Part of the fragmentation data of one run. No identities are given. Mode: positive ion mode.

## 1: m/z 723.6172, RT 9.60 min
59.0636 7
135.1176 1
147.1163 1
161.1317 1
175.1476 1
341.2099 2
369.3500 24
370.3546 28
383.3608 2
384.3690 2
685.5603 1
688.6030 5
706.5790 2
723.6269 100

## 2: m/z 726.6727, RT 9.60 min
88.1136 100
369.3516 40
370.3596 19
371.3559 15
383.3245 9
383.3675 28
397.3866 10
398.3801 39
399.4010 21
453.3985 16
467.4126 17
481.4171 18
481.4303 8
495.4445 21
509.4550 13
691.6242 29
691.6430 17
709.6105 14

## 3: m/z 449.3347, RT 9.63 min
58.8798 2
59.0628 55
449.3387 100

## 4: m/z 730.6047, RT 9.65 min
147.1193 3
161.1343 5
203.1783 3
215.1754 3
345.2455 8
367.3310 17
369.3506 92
370.3514 5
385.3435 6
695.5654 5
713.5854 16
730.6060 100

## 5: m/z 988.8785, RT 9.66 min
88.1138 49
369.3539 17
577.5096 18
625.5200 13
627.5162 15
627.5438 28
635.5939 19
671.5504 14
673.5818 18
689.5443 18
883.7567 19
907.5367 20
925.5558 17
937.5669 15
953.7567 38
953.7975 24
971.6408 39
971.7758 100

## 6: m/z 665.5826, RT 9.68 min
135.1162 6
147.1166 5
179.1417 7
259.2471 5
277.2133 40
279.2271 5
279.2353 3
295.2233 34
296.2274 5
297.2395 22
369.3506 94
370.3576 25
371.3587 20
383.3293 72
647.5842 3
647.6861 5
648.6616 10
665.5791 100

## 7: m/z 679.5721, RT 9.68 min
199.0743 24
255.1412 19
277.2176 33
295.2289 28
297.1501 34
353.2091 63
369.3476 42
383.3642 19
384.3660 38
385.3820 29
397.3416 83
511.3705 35
567.4565 25
623.4968 100
661.5507 13
661.5925 19
662.4386 19
662.6874 16

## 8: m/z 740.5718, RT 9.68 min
369.3499 100
694.5543 13
740.5667 49

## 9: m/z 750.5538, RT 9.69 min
59.0625 9
88.1132 92
339.2863 3
369.3510 18
370.3542 18
371.3519 3
397.3767 6
451.4122 11
463.3135 4
471.3902 8
527.4427 14
621.4845 4
673.5654 4
677.5507 7
715.6522 28
748.1895 3
748.3109 3
750.5505 100

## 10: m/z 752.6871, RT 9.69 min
88.1130 13
199.0767 1
241.0851 3
255.1440 2
297.1450 2
353.2075 3
369.3531 3
479.4019 2
481.4178 1
493.4134 1
509.4502 1
511.3792 2
535.4594 1
567.4323 3
623.4985 10
679.5616 4
717.6619 1
752.6804 100

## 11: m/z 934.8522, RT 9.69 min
264.2684 17
369.3463 23
575.4910 7
575.5130 9
577.5187 5
601.5207 9
603.5284 6
605.5490 4
607.5646 5
614.6001 6
614.6289 10
617.5062 4
631.5487 4
632.6299 56
899.7335 10
899.7886 12
916.8431 100
917.7078 8

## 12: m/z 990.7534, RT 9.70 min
369.3486 9
603.5231 6
629.5388 7
645.4747 6
655.5515 5
661.5949 8
671.5059 5
689.5058 5
691.5084 8
693.5402 5
699.6041 7
903.6991 8
937.8289 5
955.7771 5
955.8319 19
973.7733 50
973.8357 5
990.7519 100

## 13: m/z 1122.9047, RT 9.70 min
301.2168 5
319.2251 46
369.3579 5
397.3820 46
549.4788 4
575.4919 5
715.5967 100
732.6241 25
1087.8402 7
1105.8240 3
1105.8707 6

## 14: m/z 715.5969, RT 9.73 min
301.2172 5
319.2262 23
369.3511 4
397.3820 100
669.5547 10
715.5920 81

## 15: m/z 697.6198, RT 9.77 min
59.0641 8
175.1477 3
278.2157 6
297.2412 4
298.2470 4
301.2371 3
328.2682 3
369.3581 5
370.3522 9
370.3723 7
383.3647 12
384.3513 3
384.3722 18
397.3424 3
397.3905 4
624.5101 4
680.6022 25
697.6116 100

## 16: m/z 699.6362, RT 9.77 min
59.0635 100
201.1707 29
222.2235 24
313.2173 29
317.2118 43
369.3458 87
369.3631 35
370.3469 89
397.3777 68
397.4053 24
400.3655 65
579.5188 39
601.4965 59
601.5242 40
664.6125 57
682.5703 42
682.6053 32
697.3655 43

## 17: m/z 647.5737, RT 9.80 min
81.0716 2
121.1049 2
163.1508 1
165.1625 1
239.1227 2
263.2372 2
317.2393 3
359.2979 3
367.3328 27
369.3485 4
369.3633 1
383.3588 3
385.3094 3
647.5707 100

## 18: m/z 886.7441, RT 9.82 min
369.3521 2
575.5016 66
577.5146 9
613.4858 5
627.5400 2
851.7308 3
869.7211 15
886.7405 100

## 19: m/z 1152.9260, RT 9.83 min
166.0984 2
369.3482 2
491.3707 2
493.3833 2
531.3972 3
561.4155 3
603.5333 14
615.4947 16
631.4918 5
763.6562 2
773.6235 8
860.6963 6
879.7318 3
897.7470 11
985.7539 2
1061.8342 2
1135.8422 2
1152.9287 100

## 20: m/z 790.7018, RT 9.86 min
60.0843 1
88.1143 1
100.1123 1
102.1286 22
184.0737 4
369.3516 5
370.3453 1
491.3905 1
506.4960 2
517.4248 2
519.4352 1
551.5009 3
773.4362 1
773.7859 2
788.1180 1
788.1716 1
790.6982 100

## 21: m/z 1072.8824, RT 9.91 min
279.2317 4
297.2398 12
367.3328 9
368.1701 4
369.3499 97
385.3439 9
391.2819 4
665.5800 14
682.6096 100
1012.7913 4
1037.8301 4
1072.8774 99

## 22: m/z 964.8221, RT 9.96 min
88.1132 11
291.2304 1
369.3481 2
383.3207 1
575.4979 1
592.3929 1
601.5143 1
603.5311 1
605.5389 2
605.5699 1
653.5320 1
653.5554 2
856.7233 1
929.7073 1
946.8396 1
947.7294 1
947.7684 4
964.8158 100

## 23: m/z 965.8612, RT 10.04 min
88.1135 100
89.1172 11
962.7049 5

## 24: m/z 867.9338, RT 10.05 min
369.3567 37
370.3547 33
523.4675 95
535.4708 21
551.4899 32
551.5236 21
561.4332 28
563.7853 64
564.8143 21
565.8024 50
580.5423 22
595.4686 37
595.8544 29
611.8646 100
612.8672 22
623.4942 15
692.6905 32
850.5250 26

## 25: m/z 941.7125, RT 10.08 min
88.1138 100
89.1164 10
369.3486 17
370.3525 11
661.4236 3
906.7054 11
924.7618 5
925.7289 5

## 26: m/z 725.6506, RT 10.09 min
59.0639 16
311.2134 1
335.2072 1
357.1967 1
357.2212 2
357.2345 2
369.3565 7
370.3625 1
707.4881 3
725.6495 100

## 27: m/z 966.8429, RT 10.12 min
88.1136 16
949.7708 1
966.8394 100

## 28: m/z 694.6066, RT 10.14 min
151.0738 2
153.0919 4
187.1100 2
191.1079 2
191.1784 4
205.1223 3
205.1947 2
219.1379 4
247.2389 3
265.2505 4
417.3323 5
457.3664 11
471.3832 5
485.3958 4
579.5292 34
595.5010 3
677.5849 28
694.6063 100

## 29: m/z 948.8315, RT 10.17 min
312.2401 4
339.2885 7
340.2904 7
599.4989 10
601.5117 41
602.5176 100
603.5215 91
625.5137 16
626.5187 38
627.5193 41
647.5010 7
648.5016 25
649.5064 40
650.5164 18
651.5240 40
913.7417 7
931.7598 69
945.7377 8

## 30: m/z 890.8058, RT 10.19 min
88.1136 16
369.3530 5
370.3533 3
522.3589 1
547.4696 4
549.4807 5
573.4825 5
575.4986 11
577.5158 12
579.5272 2
586.5760 1
601.5114 3
617.5125 1
764.6915 2
873.7405 3
873.7792 1
887.9572 1
890.8029 100

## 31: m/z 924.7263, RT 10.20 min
314.2591 7
369.3501 9
575.4984 20
576.5034 52
577.5071 46
601.5132 23
602.5188 56
603.5223 55
624.5010 18
625.5082 31
626.5187 41
627.5222 46
649.5134 8
650.5184 33
651.5217 45
889.7034 38
907.7586 100
921.8123 8

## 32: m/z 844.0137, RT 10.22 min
88.1151 4
184.0748 100
369.3434 14
369.3552 46
370.3566 58
397.3842 30
756.5710 21
825.8324 90
827.6586 22

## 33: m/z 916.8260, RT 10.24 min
59.0635 1
88.1136 18
264.2675 2
369.3530 1
601.5087 1
603.5339 1
605.5436 2
612.6049 2
913.8998 1
916.8247 100

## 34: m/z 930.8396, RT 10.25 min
74.0977 1
88.1134 2
102.1286 20
369.3503 1
593.5806 2
709.5469 1
710.5392 1
895.8235 1
913.7395 1
927.7742 1
930.8326 100

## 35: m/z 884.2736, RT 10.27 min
287.2361 8
339.2890 6
551.4916 6
563.4948 100
575.4995 19
579.8206 14
580.8203 10
581.8255 7
585.4882 13
599.4979 7
611.4925 15
611.8804 8
612.8826 6
625.5128 14
866.8230 9
867.7385 29
877.7175 41
884.2756 54

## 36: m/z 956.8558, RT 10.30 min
88.1134 1
102.1287 22
369.3481 2
652.5933 3
939.7620 5
953.7612 1
956.8488 100

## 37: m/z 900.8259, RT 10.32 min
575.4990 11
576.5037 28
577.5072 29
578.5182 6
579.5215 6
599.4988 19
600.5037 61
601.5094 88
602.5186 88
603.5225 100
604.5338 13
605.5361 16
625.5114 7
626.5178 24
627.5226 31
865.7476 13
883.7598 94
897.8913 6

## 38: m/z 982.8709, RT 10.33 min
88.1133 1
102.1288 23
369.3508 2
601.5101 1
602.5202 1
603.5207 1
905.7158 2
947.8456 1
965.7298 3
982.8681 100

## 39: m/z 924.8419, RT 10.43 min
203.1790 6
265.2523 3
269.2259 6
287.2363 10
313.2574 11
337.2725 4
339.2886 13
575.4995 28
577.5147 61
601.5146 13
603.5303 100
623.4989 13
625.5149 73
627.5312 27
651.5302 65
889.7571 7
907.7674 75
921.8193 7

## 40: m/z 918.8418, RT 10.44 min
88.1138 3
612.8825 11
613.8875 100
614.8928 33
918.8444 10

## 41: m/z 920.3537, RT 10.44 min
613.8887 27
614.8917 64
615.8945 70
616.8972 4
920.3503 100

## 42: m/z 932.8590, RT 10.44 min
74.0976 1
88.1141 1
102.1290 34
577.5074 1
914.8719 1
932.8553 100

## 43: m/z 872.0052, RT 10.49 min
369.3582 20
523.4791 16
537.4982 90
551.4935 100
575.4988 34
784.6006 60

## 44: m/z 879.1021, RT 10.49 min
575.4931 5
576.5021 23
577.5068 67
578.5090 100
579.5162 88
580.5207 67
581.5273 43
597.4784 5
599.4962 4
601.5119 7
602.5217 18
603.5204 62
604.5255 92
605.5228 77
606.5432 4
623.5025 4
843.7480 5
861.7718 27

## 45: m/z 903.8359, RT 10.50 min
576.5001 4
577.5099 8
578.5134 9
579.5209 11
580.5225 6
600.5022 5
601.5092 27
602.5157 55
603.5215 96
604.5275 100
605.5369 56
606.5405 45
628.5354 7
629.5354 14
630.5397 12
868.7677 6
871.7088 6
886.7784 44

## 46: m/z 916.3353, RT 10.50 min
610.8676 9
611.8743 73
612.8810 70
613.8870 32
614.8898 5
916.3298 100

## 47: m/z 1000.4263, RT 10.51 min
60.0828 1
88.1135 1
100.1136 1
102.1288 17
369.3549 1
615.4937 1
617.5172 1
655.5638 1
679.5555 1
689.6346 1
699.5056 1
699.5330 1
701.6008 1
919.6033 1
983.7823 1
983.8101 1
983.8728 2
1000.4228 100

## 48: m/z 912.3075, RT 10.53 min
264.2680 1
287.2402 1
591.5306 11
606.8487 1
607.8504 18
608.8576 21
609.8625 19
610.8703 14
611.8751 11
612.8818 7
613.5116 2
613.8919 3
625.5164 2
630.6062 1
639.5308 1
895.7677 3
905.7578 1
912.3058 100

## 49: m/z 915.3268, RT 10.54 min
601.5161 2
609.8633 3
610.8698 34
611.8755 36
612.8809 22
613.8878 8
614.8882 1
615.5311 3
616.5335 1
617.5450 3
618.5506 1
915.3275 100

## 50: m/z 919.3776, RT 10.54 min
612.8788 4
613.8879 54
614.8920 100
615.8950 6

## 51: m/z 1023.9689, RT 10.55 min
88.1133 7
369.3519 1
370.3527 1
605.5411 1
614.6111 1
632.6335 10
872.7134 3
904.7418 2
936.8591 1
936.8893 1
1006.8098 1
1023.9694 100

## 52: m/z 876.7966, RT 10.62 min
265.2522 6
575.4996 14
577.5128 100
578.5243 3
579.0885 7
579.5255 10
603.5283 83
605.5399 4
859.7672 12
873.9774 5
876.7908 52

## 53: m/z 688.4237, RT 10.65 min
193.1971 3
215.1753 7
243.2054 5
367.3439 4
369.3471 100
370.3501 16
415.2281 5

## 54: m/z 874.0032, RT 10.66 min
431.3518 15
552.4992 22
552.5288 13
574.4873 23
575.4913 19
575.5106 36
576.5014 100
577.5206 59
578.5181 28
591.5411 20
599.5074 27
600.4993 49
601.5172 100
602.5009 14
786.5905 88
855.7156 59
856.7385 93
856.7750 35

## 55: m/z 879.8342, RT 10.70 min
576.5030 9
577.5092 28
578.5170 64
579.5209 100
580.5248 83
581.5343 14
582.5402 11
603.5276 6
604.5325 34
605.5355 75
606.5404 62
862.7814 6
876.9724 3

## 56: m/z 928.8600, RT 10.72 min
577.5142 10
599.4979 5
601.5145 55
603.5296 34
605.5457 13
627.5275 19
629.5452 100
631.5608 58
655.5607 13
893.7871 4
911.7966 31
925.8391 3

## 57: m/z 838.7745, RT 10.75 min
537.4825 17
551.5004 20
565.5155 49
579.5303 15
838.7784 100

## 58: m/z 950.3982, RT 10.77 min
88.1126 3
612.8809 3
613.8854 20
613.9116 2
614.8929 3
644.9442 5
645.9432 41
646.9434 5
830.7079 4
831.6971 3
831.7333 2
933.6931 1
933.7707 3
950.3998 100

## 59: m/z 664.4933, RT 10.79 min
88.1133 23
102.1301 12
135.1202 14
369.3475 100
370.3432 94
608.3896 45

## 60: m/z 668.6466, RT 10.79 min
369.3498 41
370.3535 100
371.3571 67

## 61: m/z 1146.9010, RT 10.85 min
257.1155 2
301.2158 1
313.1782 5
314.1868 1
319.2267 2
369.2399 4
369.3504 33
370.2495 15
397.3073 1
425.3054 1
426.3105 10
687.5667 2
1129.8824 1
1146.8972 100

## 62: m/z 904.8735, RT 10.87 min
575.4994 7
577.5153 36
603.5298 83
605.5446 100
607.5603 22
631.5614 40
887.7975 7

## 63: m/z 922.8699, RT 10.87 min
74.0981 2
88.1130 5
265.2497 1
369.3510 1
575.4812 1
575.5026 1
577.5152 5
577.5513 1
601.5406 1
603.5319 10
605.5471 10
607.5630 4
631.5573 5
904.8278 1
905.6682 1
905.6873 2
905.8072 1
922.8655 100

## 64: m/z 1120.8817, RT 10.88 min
293.2147 1
295.2242 4
311.1656 1
367.2245 15
368.2334 10
369.3484 33
407.2935 2
424.2989 2
507.3550 2
578.5274 1
661.5547 1
663.5639 6
866.8422 1
973.6876 1
1085.8436 4
1085.8877 3
1103.8717 2
1120.8838 100

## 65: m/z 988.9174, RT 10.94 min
88.1142 7
102.1288 8
140.0648 2
369.3544 6
370.3562 2
371.3551 2
579.5160 2
579.5331 3
579.5619 1
580.5146 3
603.5198 2
643.5960 3
667.5770 2
923.5518 3
953.7935 3
971.7205 15
987.2806 1
988.9172 100

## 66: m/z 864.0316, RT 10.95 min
561.5176 8
562.5259 26
563.5308 40
563.5550 14
564.5400 100
565.5499 32
566.5508 46
578.5071 16
589.5251 6
589.5591 16
590.5377 13
590.5602 33
603.5118 4
603.5331 7
604.5396 6
606.5511 5
846.7805 15
846.8011 13

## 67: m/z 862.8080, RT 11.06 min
369.3496 3
561.5206 11
563.5363 14
565.5515 84
575.4994 14
577.5142 4
589.5511 57
591.5645 3
603.5311 6
617.5826 3
845.7847 12
862.8177 100

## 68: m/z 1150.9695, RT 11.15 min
317.2095 6
335.2206 4
369.3502 52
370.3537 6
397.3759 5
429.3708 49
445.3659 5
575.4907 4
576.4977 10
685.5425 6
703.5648 13
747.5787 15
765.5901 8
1015.8141 5
1097.9121 6
1115.9248 71
1133.9340 100
1134.0233 6

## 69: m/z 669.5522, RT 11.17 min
109.1041 3
135.1165 5
161.1317 4
175.1448 4
189.1599 4
259.2385 6
287.2751 3
301.2094 11
369.3528 96
370.3552 45
652.3726 3
669.5576 100

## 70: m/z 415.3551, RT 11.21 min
88.1142 6
91.0554 6
95.0916 4
102.1243 6
103.1324 3
109.1143 4
119.0878 12
149.0907 3
151.0749 50
159.1211 2
177.0853 11
177.0988 4
191.1045 14
205.1194 12
268.1461 6
397.3572 2
398.3823 40
415.3528 100

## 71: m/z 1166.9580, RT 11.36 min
369.3513 3
429.3706 100
445.3665 25
1131.9130 4
1149.9315 13
1166.9607 24

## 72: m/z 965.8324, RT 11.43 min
161.1332 1
165.0902 1
369.3490 19
370.3537 3
429.3708 1
430.3794 1
431.3864 11
535.4459 2
685.5472 3
709.5865 1
948.8384 2
965.8396 100

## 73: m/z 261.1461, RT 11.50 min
98.9773 100
99.9821 84
101.0069 6
116.9900 12
139.9982 44
158.9944 36
159.0344 22
159.9965 43
177.0047 15
200.0633 24
201.0771 32
208.1759 33

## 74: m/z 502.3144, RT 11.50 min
88.1132 69
133.0860 7
177.1098 5
359.2103 15
369.3462 33
415.3123 8
467.4027 9
485.3405 13
502.3116 100

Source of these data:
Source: Rattus norvegicus
Run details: time: 52 weeks of diet; method: reversed phase LC-QTOF; feeding state: Fast; genotype: low capacity runner; material: plasma; treatment: ad libitum feeding
Data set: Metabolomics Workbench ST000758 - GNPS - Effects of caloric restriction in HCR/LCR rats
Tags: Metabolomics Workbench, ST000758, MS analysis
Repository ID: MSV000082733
